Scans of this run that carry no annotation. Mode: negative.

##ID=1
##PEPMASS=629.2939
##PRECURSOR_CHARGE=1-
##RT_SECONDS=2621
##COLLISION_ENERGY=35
mass/charge   abundance
   611.3586       10000
   314.1627        3621
   610.6548        1792
   584.3891         575
   425.3710         542
   585.4523         542
   598.4755         495
   599.4018         472
   429.3105         348
   567.3539         331
   619.6704         315
   593.3841         201
   612.2426         189
   541.4625         155
//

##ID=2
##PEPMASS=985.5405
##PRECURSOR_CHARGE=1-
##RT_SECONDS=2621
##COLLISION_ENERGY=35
mass/charge   abundance
   967.5082       10000
   941.5344        8530
   884.5421        1877
   966.7334        1500
   866.5709        1309
   513.4669         576
   538.2941         215
   771.5807         197
   923.4047         197
   556.2850         194
   753.5126         161
   815.4832         145
   968.5569         135
   949.3297         135
//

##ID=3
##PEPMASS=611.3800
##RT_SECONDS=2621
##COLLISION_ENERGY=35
mass/charge   abundance
   567.4266       10000
   593.3845         315
   592.3388         199
   581.4672         136
   436.3730         110
//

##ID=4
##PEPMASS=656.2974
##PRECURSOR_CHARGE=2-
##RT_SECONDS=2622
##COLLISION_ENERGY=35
mass/charge   abundance
   638.4223       10000
   637.5419        3018
   612.4362        2089
   626.4822        1471
   431.1846        1438
   413.1867        1395
   611.5419        1180
   647.0613        1136
   432.3065         916
   639.5604         909
   625.5328         619
   594.4030         588
   526.4748         517
   298.2480         478
//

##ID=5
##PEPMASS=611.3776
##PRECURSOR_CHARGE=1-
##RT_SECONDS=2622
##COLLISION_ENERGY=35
mass/charge   abundance
   567.4484       10000
   593.3303         280
   592.3377         193
   436.4262         110
//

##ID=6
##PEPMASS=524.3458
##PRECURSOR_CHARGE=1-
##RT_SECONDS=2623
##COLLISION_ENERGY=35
mass/charge   abundance
   213.1005       10000
   506.2214        2634
   480.3065        1632
   326.2578        1165
   209.1542        1008
   494.3274         889
   214.0757         781
   327.3121         742
   193.9773         582
   425.3795         479
   169.0932         408
   309.3412         393
   328.3668         387
   282.2951         304
//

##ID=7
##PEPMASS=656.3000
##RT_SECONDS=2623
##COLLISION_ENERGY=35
mass/charge   abundance
   638.4020       10000
   637.5882        3499
   612.4850        2255
   626.5562        1566
   611.3600        1410
   431.2066        1188
   413.1496        1173
   646.6703        1158
   625.5274        1095
   414.2769         936
   621.3312         864
   432.2336         829
   639.6395         827
   526.5385         653
//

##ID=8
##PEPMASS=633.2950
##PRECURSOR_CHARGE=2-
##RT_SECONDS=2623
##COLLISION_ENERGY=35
mass/charge   abundance
   552.3801       10000
  1105.5339        1120
   615.3539         960
   973.6190         729
   602.3072         390
   543.3564         382
   486.3572         354
   614.4388         343
   477.3417         281
   624.3198         254
   589.4619         247
  1106.4119         182
   603.4031         181
  1087.4728         176
//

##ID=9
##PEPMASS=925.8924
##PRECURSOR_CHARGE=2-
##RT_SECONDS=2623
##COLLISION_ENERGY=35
mass/charge   abundance
   907.5934       10000
   627.4686        3899
   896.5150        3018
   908.6118        2384
   881.6412        1312
   882.5399        1050
   895.5068         961
   898.9498         765
   820.5832         460
   583.4166         455
   899.6636         392
   769.0336         385
   775.9473         345
   740.4948         323
//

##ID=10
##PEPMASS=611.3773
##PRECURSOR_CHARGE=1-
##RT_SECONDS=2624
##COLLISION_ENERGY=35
mass/charge   abundance
   567.4561       10000
   593.4835         225
   592.4379         156
   436.3063         148
//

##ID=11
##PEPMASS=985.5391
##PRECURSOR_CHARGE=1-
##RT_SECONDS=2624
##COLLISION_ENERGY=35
mass/charge   abundance
   967.4681       10000
   941.6139        9858
   942.7040        4697
   968.4750        3088
   884.5803        1670
   866.5947        1353
   885.6464         728
   513.2808         624
   867.5742         609
   924.5718         147
   923.5071         135
   771.5662         129
   815.5989         125
//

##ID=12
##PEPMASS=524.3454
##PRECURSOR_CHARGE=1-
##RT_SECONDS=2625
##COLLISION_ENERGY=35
mass/charge   abundance
   213.1432       10000
   506.2692        2534
   480.4837        1603
   326.2135        1172
   505.3155         942
   209.1051         902
   494.3046         636
   327.3386         615
   194.1400         504
   425.3036         500
   214.1489         454
   328.3371         399
   169.2028         398
   507.3510         255
//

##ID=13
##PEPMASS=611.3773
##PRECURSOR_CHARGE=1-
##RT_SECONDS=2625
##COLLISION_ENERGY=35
mass/charge   abundance
   567.4931       10000
   568.3976        3186
   594.3966         164
   593.3666         148
   436.3115         137
//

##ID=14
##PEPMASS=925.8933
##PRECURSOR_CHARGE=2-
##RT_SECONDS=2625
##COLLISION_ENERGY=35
mass/charge   abundance
   907.7789       10000
   908.5234        2308
   898.8417        1522
   627.4722        1282
   896.6024         696
   881.4191         604
   882.4670         422
   895.5788         421
   868.1255         334
   899.5184         331
   893.5190         329
   810.4745         277
   889.4901         254
   848.4112         232
//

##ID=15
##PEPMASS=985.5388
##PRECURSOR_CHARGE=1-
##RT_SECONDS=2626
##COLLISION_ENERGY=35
mass/charge   abundance
   941.6024       10000
   967.5461        7686
   942.5569        5825
   968.4862        3503
   884.5410        1685
   866.6042        1606
   885.6127         905
   867.6135         679
   513.3511         558
   771.5538         178
   514.3115         145
   815.6976         111
   772.6068         106
//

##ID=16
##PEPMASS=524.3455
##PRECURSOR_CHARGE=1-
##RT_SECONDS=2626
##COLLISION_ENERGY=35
mass/charge   abundance
   213.1516       10000
   506.4097        1763
   480.3627        1377
   326.2191        1376
   209.1777         945
   494.3035         867
   327.2988         691
   425.4396         546
   214.2318         544
   169.1126         451
   194.1398         428
   328.2662         313
   407.4923         311
   309.2803         278
//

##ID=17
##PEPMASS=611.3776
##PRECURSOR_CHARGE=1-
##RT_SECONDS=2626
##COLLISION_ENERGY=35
mass/charge   abundance
   567.4617       10000
   568.4100        3455
   594.3605         155
   436.3044         139
   593.4553         124
//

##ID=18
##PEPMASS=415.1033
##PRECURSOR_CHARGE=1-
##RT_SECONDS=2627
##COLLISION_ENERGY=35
mass/charge   abundance
   253.0500       10000
   252.0302        7153
   295.1083        1349
   267.1077         445
   325.1436         289
   370.3283         220
   307.0367         140
//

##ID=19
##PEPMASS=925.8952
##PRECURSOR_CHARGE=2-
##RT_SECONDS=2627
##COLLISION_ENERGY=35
mass/charge   abundance
   907.6249       10000
   627.3983        2646
   908.4465        2477
   898.9813        1193
   896.5336        1110
   881.5566         730
   893.3386         490
   859.4108         456
   810.4309         431
   740.4453         412
   895.6348         398
   909.2952         304
   882.5135         285
   889.5283         266
//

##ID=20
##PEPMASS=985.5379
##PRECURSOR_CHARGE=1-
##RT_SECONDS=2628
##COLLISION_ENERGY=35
mass/charge   abundance
   941.5968       10000
   967.5020        6611
   942.5597        5601
   968.4629        3196
   884.5460        1729
   866.5586        1362
   885.6329         819
   867.6716         718
   513.2886         551
   771.5211         201
   815.5172         136
   963.7402         110
   923.5465         105
//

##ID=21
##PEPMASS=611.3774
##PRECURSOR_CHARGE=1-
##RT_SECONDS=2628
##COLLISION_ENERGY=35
mass/charge   abundance
   567.4802       10000
   568.4893        2996
   593.3850         244
   594.3445         175
   436.4000         114
//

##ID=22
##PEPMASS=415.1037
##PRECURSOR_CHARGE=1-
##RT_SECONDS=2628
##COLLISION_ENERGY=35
mass/charge   abundance
   253.0425       10000
   252.0672        8149
   295.1838        1360
   325.1881         313
   267.1755         293
   370.2596         258
   307.1953         134
//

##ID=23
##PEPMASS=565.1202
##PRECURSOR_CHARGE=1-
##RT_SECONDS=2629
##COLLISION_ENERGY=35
mass/charge   abundance
   546.3834       10000
   520.3995        9722
   534.3652        5776
   547.2348        2869
   521.4100        2368
   261.2345        2039
   449.3640        1848
   502.4413        1490
   432.3527        1065
   433.1805        1057
   459.3156        1046
   555.5098         878
   535.4084         839
   475.2102         800
//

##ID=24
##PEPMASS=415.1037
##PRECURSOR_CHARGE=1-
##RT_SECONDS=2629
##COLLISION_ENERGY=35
mass/charge   abundance
   253.0621       10000
   252.0635        7168
   295.1013        1516
   267.0436         322
   325.1571         298
   307.1702         157
   370.2634         143
//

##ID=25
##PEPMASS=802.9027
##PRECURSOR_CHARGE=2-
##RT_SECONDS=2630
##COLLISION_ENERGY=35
mass/charge   abundance
   785.4611       10000
   784.5093        9395
   758.3321        2817
   759.4299        1532
   772.4655        1423
   638.4259        1381
   647.3114        1343
   743.4503         765
   673.0698         746
   655.5256         646
   773.3821         635
   616.5402         571
   896.0994         566
   673.7221         564
//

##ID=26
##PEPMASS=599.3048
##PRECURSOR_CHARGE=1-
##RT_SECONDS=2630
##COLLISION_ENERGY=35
mass/charge   abundance
   581.3876       10000
   569.4984        4644
   580.3506        2798
   241.1792        2664
   555.5116        1658
   568.1567        1030
   554.3619         925
   589.4266         580
   209.1455         579
   258.1217         517
   468.2863         427
   357.3321         424
   197.1533         345
   537.2973         308
//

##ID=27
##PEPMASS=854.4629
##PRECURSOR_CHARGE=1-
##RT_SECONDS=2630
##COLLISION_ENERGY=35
mass/charge   abundance
   725.4997       10000
   836.4378        7119
   835.4175        2661
   824.4922        1051
   497.3304         980
   810.6119         711
   580.5097         662
   610.4728         642
   837.4302         638
   823.5251         576
   653.3113         542
   299.3428         540
   652.3525         476
   413.2943         475
//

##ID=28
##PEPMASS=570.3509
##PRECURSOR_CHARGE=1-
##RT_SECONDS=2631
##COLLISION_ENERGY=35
mass/charge   abundance
   241.1254       10000
   552.3758        3999
   242.1917        1304
   553.3997        1277
   197.1552         982
   229.2745         928
   328.2623         787
   340.3284         353
   527.5069         331
   526.6508         311
   329.3110         249
   541.3484         245
   227.1817         185
   230.1974         138
//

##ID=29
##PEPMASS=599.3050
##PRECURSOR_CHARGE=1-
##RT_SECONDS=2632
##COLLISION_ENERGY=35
mass/charge   abundance
   581.3884       10000
   569.4479        6782
   580.4285        3018
   241.2213        2913
   555.4280        1981
   568.5431        1283
   554.4445        1171
   209.1646         675
   582.3694         615
   589.6173         609
   258.1126         565
   339.2290         553
   468.3672         445
   537.4078         421
//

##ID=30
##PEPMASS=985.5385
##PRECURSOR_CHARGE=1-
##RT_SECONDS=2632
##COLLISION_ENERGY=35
mass/charge   abundance
   942.5371       10000
   943.5261        2930
   968.5144        2554
   885.6044        1523
   867.5974        1226
   969.4979         526
   886.6963         348
   868.6084         329
   884.7191         214
   866.6604         192
   772.5034         120
//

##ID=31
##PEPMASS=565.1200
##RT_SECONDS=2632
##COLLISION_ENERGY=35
mass/charge   abundance
   520.3812       10000
   546.3499        7876
   534.4508        7373
   261.1391        4790
   432.3629        3308
   547.4330        2615
   459.2397        2086
   449.3824        1960
   521.4358        1625
   542.4715        1619
   368.2294         969
   267.0964         913
   503.3063         895
   490.5031         858
//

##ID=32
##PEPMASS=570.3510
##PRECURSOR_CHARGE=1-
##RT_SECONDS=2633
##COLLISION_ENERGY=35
mass/charge   abundance
   241.1051       10000
   552.4085        3696
   242.2293        1115
   229.1163         903
   197.1306         824
   553.4506         755
   328.3242         690
   541.4584         293
   340.0905         257
   527.3367         229
   526.5386         217
   508.5486         211
   441.3038         204
   439.2164         158
//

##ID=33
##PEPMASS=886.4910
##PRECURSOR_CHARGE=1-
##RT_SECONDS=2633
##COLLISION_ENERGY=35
mass/charge   abundance
   868.4603       10000
   842.4223        1671
   824.4109        1584
   509.2832         971
   850.3923         325
   856.6711         199
   479.3116         159
   737.4493         140
   855.5950         134
   545.3062         123
   544.2214         114
   757.3513         108
   869.5585         104
//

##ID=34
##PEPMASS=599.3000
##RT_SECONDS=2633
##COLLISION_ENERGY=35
mass/charge   abundance
   581.3823       10000
   569.4767        8149
   580.4963        3447
   241.0956        2703
   555.3830        2242
   568.6268        1346
   554.4072        1116
   209.1369         909
   468.2673         655
   339.1461         543
   589.6160         518
   582.3736         516
   438.4354         478
   357.2100         431
//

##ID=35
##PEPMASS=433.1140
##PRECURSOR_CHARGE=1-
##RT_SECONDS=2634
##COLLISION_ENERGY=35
mass/charge   abundance
   271.1642       10000
   402.3561        1837
   313.0915        1075
   414.3908         536
   389.2217         196
   268.2449         155
   388.2792         140
   242.2398         130
   301.1419         114
//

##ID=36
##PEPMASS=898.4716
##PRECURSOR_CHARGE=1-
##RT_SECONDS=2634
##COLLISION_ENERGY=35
mass/charge   abundance
   783.4938       10000
   782.5069        3511
   880.5273         984
   854.5295         649
   879.5960         545
   424.3987         522
   425.3680         267
   570.4016         235
   628.4991         208
   853.4737         182
   862.5424         181
   835.4664         174
   471.3770         172
   540.3679         163
//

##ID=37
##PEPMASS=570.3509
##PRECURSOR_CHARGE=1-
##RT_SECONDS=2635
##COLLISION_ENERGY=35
mass/charge   abundance
   241.1473       10000
   552.3930        3149
   229.1619        1082
   242.2120        1011
   197.1005         972
   553.3307         721
   328.2739         663
   527.4196         237
   526.4807         217
   340.2833         209
   541.4778         192
   227.2022         158
   439.2433         147
   230.1943         135
//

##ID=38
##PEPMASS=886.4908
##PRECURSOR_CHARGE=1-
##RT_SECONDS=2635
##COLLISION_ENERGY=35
mass/charge   abundance
   868.5289       10000
   842.4086        1284
   509.3828         978
   824.3857         638
   479.3261         241
   838.4822         214
   850.4592         209
   771.4931         178
   556.4794         165
   677.8096         100
//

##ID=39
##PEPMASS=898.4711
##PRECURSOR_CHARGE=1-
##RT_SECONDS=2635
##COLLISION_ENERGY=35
mass/charge   abundance
   783.5037       10000
   782.4593        3472
   424.3664         887
   880.3770         801
   854.6116         478
   425.2500         345
   570.4504         282
   540.4617         240
   471.3892         237
   879.3494         215
   853.5931         180
   628.5396         164
   836.4542         156
   835.3700         132
//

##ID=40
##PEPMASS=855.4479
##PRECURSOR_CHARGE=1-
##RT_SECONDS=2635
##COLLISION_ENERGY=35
mass/charge   abundance
   837.4413       10000
   725.4745        3127
   726.4886        2417
   836.4048        1510
   708.5903         598
   819.5501         509
   811.6955         386
   497.2483         306
   810.4589         249
   824.6212         234
   413.3077         233
   825.5016         186
   299.2386         176
   793.6641         168
//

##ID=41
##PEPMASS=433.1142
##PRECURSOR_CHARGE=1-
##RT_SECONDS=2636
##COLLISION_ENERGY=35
mass/charge   abundance
   271.0916       10000
   313.2560        1174
   150.9987         201
//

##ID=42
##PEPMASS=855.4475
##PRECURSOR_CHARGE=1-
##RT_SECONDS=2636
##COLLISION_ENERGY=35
mass/charge   abundance
   837.3924       10000
   725.5620        1021
   708.5146         701
   726.4683         608
   819.4171         299
   507.4135         217
   427.4158         197
   824.5621         175
   810.7493         169
   811.5947         152
   825.5909         119
   524.3026         104
//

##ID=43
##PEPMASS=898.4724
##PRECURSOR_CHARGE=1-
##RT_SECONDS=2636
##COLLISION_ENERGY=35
mass/charge   abundance
   783.5099       10000
   782.5130        3318
   880.4825         985
   854.5407         655
   424.4206         603
   540.2613         300
   570.3970         294
   425.4713         247
   471.4732         208
   627.5218         200
   879.5044         185
   764.4300         180
   628.5417         172
   836.3882         162
//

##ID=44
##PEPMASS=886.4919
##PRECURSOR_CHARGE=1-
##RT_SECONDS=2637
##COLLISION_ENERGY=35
mass/charge   abundance
   868.4517       10000
   842.4941        1087
   824.5165        1023
   509.3955         912
   850.4600         204
   545.1052         167
   867.2884         143
   479.3337         121
   838.4401         102
//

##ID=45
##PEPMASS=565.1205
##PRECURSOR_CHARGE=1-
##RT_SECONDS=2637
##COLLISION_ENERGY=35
mass/charge   abundance
   261.1080       10000
   520.3860        8970
   371.1467        6050
   367.1774        5640
   534.2940        5562
   546.2963        5518
   547.3198        5273
   459.3275        3921
   535.3294        2866
   521.4561        2274
   480.3959        2136
   432.2517        2031
   502.3624        1805
   449.2865        1670
//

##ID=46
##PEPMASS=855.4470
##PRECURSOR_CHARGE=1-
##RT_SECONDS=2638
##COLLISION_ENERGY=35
mass/charge   abundance
   837.3730       10000
   708.5641         709
   725.5056         668
   726.5082         368
   819.3679         350
   507.2589         149
   811.5563         142
   810.5585         129
   542.4050         105
//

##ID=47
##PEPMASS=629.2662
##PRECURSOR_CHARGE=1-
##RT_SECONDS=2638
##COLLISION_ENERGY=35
mass/charge   abundance
   584.5059       10000
   610.4416        2651
   611.4385        1220
   598.6370        1155
   585.6010         958
   527.5569         690
   499.3105         615
   406.1915         563
   439.4513         479
   314.3083         446
   583.3200         443
   398.2820         354
   399.4449         314
   599.3533         312
//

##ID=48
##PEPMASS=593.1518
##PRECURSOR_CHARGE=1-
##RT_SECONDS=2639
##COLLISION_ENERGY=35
mass/charge   abundance
   574.3851       10000
   548.3110        3220
   285.2078        3013
   562.3642        2571
   557.3456        2034
   284.1943        1750
   575.4308        1211
   549.3228         928
   583.5513         859
   269.1615         735
   255.1742         711
   343.3834         576
   544.4345         576
   576.4805         560
//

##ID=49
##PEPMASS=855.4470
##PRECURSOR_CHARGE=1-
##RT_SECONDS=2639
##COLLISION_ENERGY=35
mass/charge   abundance
   837.4239       10000
   838.4551        5776
   708.4588         677
   726.4935         488
   709.5516         389
   819.4755         325
   820.5031         238
   427.3026         191
   507.2416         185
   542.3529         160
   727.5672         157
   811.5417         156
   826.5944         106
//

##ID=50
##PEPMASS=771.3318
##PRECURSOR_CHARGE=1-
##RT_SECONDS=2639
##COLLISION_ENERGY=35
mass/charge   abundance
   753.3396       10000
   735.4055         820
   550.3709         610
   727.5428         197
   585.4073         144
   736.4217         103
//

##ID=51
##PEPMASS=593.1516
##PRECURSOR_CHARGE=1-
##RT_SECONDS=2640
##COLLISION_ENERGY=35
mass/charge   abundance
   574.3127       10000
   285.0747        4644
   548.3941        4231
   562.3648        3599
   284.1519        3589
   269.1808        2651
   477.3138        1506
   575.3731        1429
   463.4606        1041
   255.1776         819
   261.2972         754
   544.4276         677
   557.3465         648
   461.4948         578
//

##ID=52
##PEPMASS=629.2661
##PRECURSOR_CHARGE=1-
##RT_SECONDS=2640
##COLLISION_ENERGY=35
mass/charge   abundance
   584.4724       10000
   610.3576        9561
   611.3154        7139
   583.3382        4973
   585.4767        4304
   269.1634        2209
   599.4453        2078
   619.6168        1543
   598.5014        1321
   399.2693        1318
   497.3441        1174
   398.4111        1011
   541.3564         820
   314.2335         671
//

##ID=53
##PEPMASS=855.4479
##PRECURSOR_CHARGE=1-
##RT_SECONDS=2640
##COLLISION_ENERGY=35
mass/charge   abundance
   837.4724       10000
   838.4439        4443
   708.4629         724
   726.4858         424
   819.5140         268
   709.4989         264
   507.3036         223
   820.4338         177
   427.2791         152
   826.5475         111
//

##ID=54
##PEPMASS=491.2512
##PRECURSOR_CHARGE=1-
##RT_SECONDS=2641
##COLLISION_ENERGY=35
mass/charge   abundance
   473.3846       10000
   343.2968         534
   447.3605         408
   456.3625         133
   326.2088         110
   461.3184         104
//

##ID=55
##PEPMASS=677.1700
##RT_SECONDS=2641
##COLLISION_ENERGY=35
mass/charge   abundance
   658.3262       10000
   632.4627        6353
   659.3752        4683
   633.4923        2869
   253.1350        2769
   646.5234        2296
   660.4946        1777
   667.4275        1221
   647.5136        1218
   547.4201         901
   560.3929         881
   635.4318         841
   546.5483         715
   561.3876         614
//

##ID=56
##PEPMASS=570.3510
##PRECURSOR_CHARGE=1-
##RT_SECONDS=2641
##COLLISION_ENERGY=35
mass/charge   abundance
   241.1821       10000
   552.2903        3455
   197.0809        1265
   328.3118         826
   229.1981         794
   508.4161         284
   526.3284         212
   438.9732         168
   340.3458         146
   227.1244         143
   185.1521         128
   525.3815         105
//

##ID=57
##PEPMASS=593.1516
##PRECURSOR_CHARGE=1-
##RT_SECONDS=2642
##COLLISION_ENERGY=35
mass/charge   abundance
   285.1470       10000
   574.3234        7817
   269.0567        3586
   283.8766        3491
   549.4627        2769
   548.3620        2520
   575.4204        2324
   562.4960        2152
   255.1023        1780
   327.2083        1698
   477.4002        1221
   544.2397        1119
   343.3442         782
   243.1032         746
//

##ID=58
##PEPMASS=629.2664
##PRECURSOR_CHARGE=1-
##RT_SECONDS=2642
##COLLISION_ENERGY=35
mass/charge   abundance
   584.4321       10000
   610.4061        8804
   611.3948        4058
   585.3788        2710
   599.5159        1578
   583.5784        1174
   566.3380        1155
   598.5363        1110
   513.4193        1108
   619.3720        1033
   399.4901         956
   269.0691         679
   592.4483         657
   620.0425         633
//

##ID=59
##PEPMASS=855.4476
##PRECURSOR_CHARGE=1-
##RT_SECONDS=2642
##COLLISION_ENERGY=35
mass/charge   abundance
   837.4972       10000
   838.4565        3521
   708.4642         649
   726.5168         336
   819.4890         328
   709.6027         238
   427.3493         195
   820.4549         163
   507.3596         153
   542.3812         133
//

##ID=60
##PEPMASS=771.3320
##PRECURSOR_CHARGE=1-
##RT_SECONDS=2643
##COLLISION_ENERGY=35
mass/charge   abundance
   753.2904       10000
   735.4872         701
   550.2245         604
   726.6323         421
   740.5007         356
   624.3550         253
   741.6505         232
   665.5833         198
   328.1748         185
   727.6720         181
   440.4424         150
   722.5292         124
   470.3136         120
   709.6741         103
//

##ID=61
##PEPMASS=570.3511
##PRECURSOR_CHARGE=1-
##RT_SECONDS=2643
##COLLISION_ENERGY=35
mass/charge   abundance
   241.1135       10000
   552.3874        3784
   197.1521        1199
   229.2267         941
   328.3843         923
   508.4336         348
   526.4463         246
   454.5001         229
   340.2342         226
   227.0596         174
   354.3864         150
   561.5197         150
   327.2767         141
   525.5143         128
//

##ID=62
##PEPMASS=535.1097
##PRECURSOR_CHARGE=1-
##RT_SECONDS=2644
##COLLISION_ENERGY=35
mass/charge   abundance
   490.3571       10000
   504.4045        7188
   516.2181        4121
   517.3825        2386
   505.3290        1959
   474.2710        1815
   341.0874        1754
   429.5280        1406
   491.5448        1196
   367.0474         950
   419.3881         875
   447.4578         739
   472.4068         562
   525.2194         557
//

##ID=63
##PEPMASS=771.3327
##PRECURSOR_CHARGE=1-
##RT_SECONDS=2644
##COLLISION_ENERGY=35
mass/charge   abundance
   753.3297       10000
   735.3292         784
   550.3029         675
   727.4776         191
   585.4464         185
   624.4762         109
   740.5984         105
   470.4384         103
//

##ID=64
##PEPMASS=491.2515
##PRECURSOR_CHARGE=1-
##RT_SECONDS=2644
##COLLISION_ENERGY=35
mass/charge   abundance
   473.2868       10000
   343.3014         614
   456.3033         439
   447.3594         225
   326.2079         149
   267.1378         106
//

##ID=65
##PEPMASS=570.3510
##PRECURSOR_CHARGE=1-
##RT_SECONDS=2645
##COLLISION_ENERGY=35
mass/charge   abundance
   241.1981       10000
   552.3992        3594
   229.1270         957
   197.1495         896
   328.2318         664
   551.4558         633
   454.2589         370
   526.4890         257
   508.3928         212
   440.9902         166
   354.2893         162
   310.1866         161
   455.3055         147
   227.1829         138
//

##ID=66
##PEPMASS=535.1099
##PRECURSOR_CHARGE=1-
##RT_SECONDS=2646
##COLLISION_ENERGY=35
mass/charge   abundance
   341.1003       10000
   367.1508        5142
   490.3045        2452
   504.3674        2112
   516.3387        2013
   517.2513        1904
   491.2565        1321
   173.0356        1241
   297.1517        1147
   323.1192         845
   359.1779         845
   430.3744         550
   505.2570         470
   474.2592         465
//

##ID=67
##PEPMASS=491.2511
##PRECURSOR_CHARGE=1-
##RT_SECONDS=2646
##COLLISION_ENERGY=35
mass/charge   abundance
   473.3717       10000
   456.4263         815
   343.2460         642
   447.4164         488
   461.2665         178
   429.3547         177
   326.1858         141
   261.0321         131
   460.4753         111
   267.1816         100
//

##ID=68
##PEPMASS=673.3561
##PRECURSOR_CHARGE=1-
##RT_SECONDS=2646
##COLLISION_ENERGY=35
mass/charge   abundance
   655.3764       10000
   261.1953        6509
   654.3959        6123
   629.3880        2998
   628.4258        2883
   372.2979        2568
   514.4017        1632
   275.0828         925
   642.4979         746
   241.1334         742
   390.1998         677
   558.2684         672
   544.3812         635
   650.8136         592
//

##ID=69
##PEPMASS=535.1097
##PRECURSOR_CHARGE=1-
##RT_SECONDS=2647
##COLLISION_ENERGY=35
mass/charge   abundance
   341.1017       10000
   367.1649        6914
   490.2265        1387
   504.3037        1302
   297.1000        1205
   516.2745        1192
   172.9716         997
   359.1516         953
   517.1528         925
   323.1806         756
   491.3539         644
   193.0461         604
   430.2745         378
   235.1037         325
//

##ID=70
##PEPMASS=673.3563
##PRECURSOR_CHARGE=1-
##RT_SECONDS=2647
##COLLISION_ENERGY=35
mass/charge   abundance
   261.1874       10000
   655.3259        8418
   654.3691        8066
   372.1767        4258
   514.4059        3801
   629.4791        3635
   628.3546        3618
   225.0575        2688
   275.2250        1788
   558.3341        1580
   470.5276        1248
   390.3000        1160
   557.6960        1099
   611.3979        1092
//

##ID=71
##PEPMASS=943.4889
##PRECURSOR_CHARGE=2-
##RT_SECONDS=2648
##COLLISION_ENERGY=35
mass/charge   abundance
   770.0919       10000
   925.6063        7720
   755.0843        5405
   919.6124        3467
   760.8972        1584
   761.5041        1071
   605.3638         847
   899.1664         595
   926.5550         542
   928.7929         512
   911.1039         465
   746.1157         448
  1540.7609         365
  1245.5106         320
//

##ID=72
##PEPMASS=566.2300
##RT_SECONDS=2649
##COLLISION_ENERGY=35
mass/charge   abundance
   314.2318       10000
   548.2413        1539
   371.0760        1215
   367.1306        1083
   261.2917         662
   521.5224         504
   536.2556         394
   547.3248         346
   257.1207         301
   270.2515         298
   368.1547         227
   535.3457         222
   556.6120         216
   522.4097         172
//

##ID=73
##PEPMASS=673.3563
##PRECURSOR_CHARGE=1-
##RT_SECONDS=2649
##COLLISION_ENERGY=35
mass/charge   abundance
   655.4075       10000
   654.4310        7705
   261.1852        6636
   628.4387        3352
   629.5101        3345
   372.1837        3164
   514.3902        2539
   558.3156        1681
   637.3819        1300
   275.1898        1288
   503.3814        1135
   225.1027        1107
   663.6995         986
   390.0771         966
//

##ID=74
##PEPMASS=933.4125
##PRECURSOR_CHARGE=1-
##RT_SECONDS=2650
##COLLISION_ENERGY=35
mass/charge   abundance
   915.3396       10000
   897.5286         753
   641.4249         679
   916.3932         443
   567.3945         260
   888.5529         222
   898.5267         168
   871.6266         159
   896.8972         139
   470.4399         137
   889.6009         134
   550.4010         130
   705.3702         115
//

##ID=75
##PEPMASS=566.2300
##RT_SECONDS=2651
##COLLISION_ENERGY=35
mass/charge   abundance
   314.1766       10000
   548.3361        1466
   270.1250         411
   371.0596         395
   367.2828         344
   547.3594         320
   257.1851         307
   368.1739         274
   521.3934         260
   536.4969         249
   261.2393         212
   522.3405         208
   535.3796         170
   450.3591         147
//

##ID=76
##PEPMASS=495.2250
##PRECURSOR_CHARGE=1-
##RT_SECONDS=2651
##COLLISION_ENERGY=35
mass/charge   abundance
   465.2607       10000
   477.1960         568
   164.0653         238
   216.1423         136
   300.1550         131
   421.3677         113
   261.2920         107
//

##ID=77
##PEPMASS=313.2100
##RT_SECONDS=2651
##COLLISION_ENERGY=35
mass/charge   abundance
   241.1484       10000
   228.1382        6709
   130.0799        6265
   197.1734        2549
   184.1535        2048
   182.0813         866
   171.0382         609
   269.3206         499
   114.0489         283
   226.2278         271
   225.2484         178
   199.1845         105
   223.2325         105
//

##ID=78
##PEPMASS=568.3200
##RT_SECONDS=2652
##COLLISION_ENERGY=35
mass/charge   abundance
   453.2706       10000
   315.2577        1448
   314.1658         914
   260.2296         669
   296.3113         656
   550.3954         595
   524.4547         577
   324.2773         450
   549.2867         387
   280.2917         264
   340.2988         235
   437.2864         229
   438.3251         210
   409.3765         204
//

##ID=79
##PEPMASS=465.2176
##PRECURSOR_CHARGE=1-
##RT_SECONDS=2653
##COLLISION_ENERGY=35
mass/charge   abundance
   291.2010       10000
   186.0412        5088
   243.1450        3027
   421.2804        2920
   205.1174        1989
   259.1574        1735
   447.3333        1580
   148.0666        1287
   352.2204         970
   277.1987         844
   276.1224         806
   335.1471         703
   156.9850         563
   272.1658         537
//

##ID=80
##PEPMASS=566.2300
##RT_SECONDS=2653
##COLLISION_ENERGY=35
mass/charge   abundance
   314.1465       10000
   367.1121        1362
   548.3472        1143
   371.0762        1066
   270.1780         364
   547.0621         350
   522.3212         284
   341.1808         281
   257.1230         275
   372.1498         275
   172.9904         242
   368.1912         237
   261.1032         202
   327.0967         198
//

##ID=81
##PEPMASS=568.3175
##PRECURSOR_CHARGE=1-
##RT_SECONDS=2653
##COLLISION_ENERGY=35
mass/charge   abundance
   453.3845       10000
   315.1450        1207
   314.1091         925
   260.2310         841
   296.2124         683
   550.3948         657
   524.3704         401
   324.2134         394
   549.2977         354
   409.3273         347
   340.3212         259
   437.1575         224
   280.2848         219
   209.0993         206
//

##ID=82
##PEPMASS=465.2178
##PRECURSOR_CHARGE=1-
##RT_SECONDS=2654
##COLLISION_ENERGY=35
mass/charge   abundance
   291.1451       10000
   186.1047        4946
   421.3728        2698
   259.1518        2517
   243.0790        2346
   205.0701        2119
   147.9422        1486
   447.2441        1093
   277.2267         914
   352.2542         878
   420.7325         710
   156.9768         623
   276.1496         594
   316.0434         543
//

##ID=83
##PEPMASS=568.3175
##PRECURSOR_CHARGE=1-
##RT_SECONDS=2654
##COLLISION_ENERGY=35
mass/charge   abundance
   453.2972       10000
   315.1823        1168
   314.1461         981
   260.2205         807
   296.2737         661
   550.3897         556
   324.2928         546
   524.4427         544
   549.3863         441
   409.4901         279
   209.0355         223
   340.3136         197
   280.3181         193
   322.2507         165
//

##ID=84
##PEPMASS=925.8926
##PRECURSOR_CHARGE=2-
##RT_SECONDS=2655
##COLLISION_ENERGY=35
mass/charge   abundance
   907.5387       10000
   881.4136        1886
   908.6502        1754
   895.6301        1630
   796.5288        1621
   899.0816        1028
   882.3806         645
   797.6841         622
   680.4822         615
   681.4547         581
   679.3997         557
   840.1662         532
   751.7581         529
   352.3571         522
//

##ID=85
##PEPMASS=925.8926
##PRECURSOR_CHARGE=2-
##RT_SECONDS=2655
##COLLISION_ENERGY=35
mass/charge   abundance
   908.0955       10000
   899.1503        2201
   882.5823         453
   881.5097         297
   909.3530         250
   890.3338         231
   896.5394         193
   895.4207         166
   796.4591         158
   864.6053         111
   797.3511         106
//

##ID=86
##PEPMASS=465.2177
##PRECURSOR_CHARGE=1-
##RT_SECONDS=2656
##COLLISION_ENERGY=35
mass/charge   abundance
   291.1593       10000
   185.9968        5107
   421.2437        2456
   243.0887        2446
   147.9640        1866
   259.1611        1705
   205.1075        1689
   447.3513        1219
   352.2657         775
   277.1998         740
   335.0684         690
   276.1816         567
   373.2621         544
   272.1076         474
//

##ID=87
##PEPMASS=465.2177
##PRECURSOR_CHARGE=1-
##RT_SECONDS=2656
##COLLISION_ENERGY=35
mass/charge   abundance
   291.1550       10000
   186.0528        5796
   292.2516        4624
   243.0996        2350
   148.0638        2197
   448.2933        2125
   421.2367        1937
   259.1429        1667
   205.0965        1624
   187.0496        1511
   422.4284        1440
   157.0705        1041
   244.1343         978
   352.1256         959
//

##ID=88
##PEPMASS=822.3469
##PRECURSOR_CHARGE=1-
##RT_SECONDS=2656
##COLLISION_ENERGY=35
mass/charge   abundance
   804.3340       10000
   805.3599         321
   602.4376         222
   787.3324         220
   778.5300         174
   786.3792         144
   777.6938         133
//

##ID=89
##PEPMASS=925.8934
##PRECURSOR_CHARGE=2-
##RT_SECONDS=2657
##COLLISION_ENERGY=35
mass/charge   abundance
   908.1015       10000
   899.1956        2703
   908.9997         297
   890.3646         212
   859.5411         196
   881.5371         152
   475.4240         132
   886.1312         122
   900.0104         105
//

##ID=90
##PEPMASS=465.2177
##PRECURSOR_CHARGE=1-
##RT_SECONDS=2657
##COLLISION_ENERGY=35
mass/charge   abundance
   291.1997       10000
   186.0762        4861
   292.1753        3928
   205.0309        2573
   259.1558        2400
   147.9630        2368
   243.1288        2284
   421.2959        2050
   448.3706        1686
   187.1548        1670
   422.4070        1548
   260.2388        1112
   447.3153         981
   277.3049         900
//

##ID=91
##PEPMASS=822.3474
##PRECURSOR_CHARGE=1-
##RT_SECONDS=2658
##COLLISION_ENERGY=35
mass/charge   abundance
   804.4249       10000
   803.7355        3464
   777.6622        1276
   778.6356         676
   805.3423         665
   792.4326         608
   699.5757         527
   578.6985         486
   522.4581         425
   530.4627         379
   813.0914         371
   638.1246         335
   786.3830         305
   602.4361         302
//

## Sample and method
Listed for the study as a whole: food metagenome, blank sample
Mass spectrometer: LTQ-FT (Thermo Fisher Scientific)
Sample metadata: food: Natto; organism: food metagenome
Project: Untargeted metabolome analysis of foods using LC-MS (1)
